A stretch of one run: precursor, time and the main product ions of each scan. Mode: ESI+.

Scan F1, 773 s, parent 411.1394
strong (>30%): 198.963 242.953 327.046 411.139
medium (5-30%): 283.056 329.114
weak (<5%): 242.978 343.130

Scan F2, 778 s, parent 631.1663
strong (>30%): 225.090 631.167
medium (5-30%): 83.010 151.108 165.087 179.103 194.126 209.113 240.114 285.111 367.189 519.185
weak (<5%): 151.072 396.228

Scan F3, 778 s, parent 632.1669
strong (>30%): 632.167
medium (5-30%): 83.010 179.102 194.126 209.113 225.090 226.094 285.111 520.187
weak (<5%): 151.108 165.087 240.114 286.116 368.191

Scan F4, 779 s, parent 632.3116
strong (>30%): 632.312
medium (5-30%): 83.010 102.127 179.103 194.126 209.113 210.116 225.090 226.095 285.110 286.115 368.191 520.187
weak (<5%): 195.130

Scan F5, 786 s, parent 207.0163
strong (>30%): 115.963 133.974
medium (5-30%): 116.971 156.990 165.990 184.000
weak (<5%): 207.016

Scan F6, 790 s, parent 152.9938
strong (>30%): 89.001 98.007 111.968 112.017
medium (5-30%): 79.996 88.004 88.952 100.014 101.010 111.019 117.959 129.978 135.969 140.974

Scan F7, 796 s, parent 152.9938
strong (>30%): 89.001 98.007 111.968 112.017 129.978
medium (5-30%): 88.004 88.952 97.009 100.014 101.011 117.959 135.969 140.975 152.994

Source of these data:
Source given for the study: environmental samples
Acquired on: Q Exactive
Preparation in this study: PPL solid-phase extraction of seawater and aerosol samples, methanol elution, LC-MS on Q Exactive.
Time: bloom 1
Extract: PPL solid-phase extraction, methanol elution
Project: IIN - MART2018 Sea Spray Aerosol
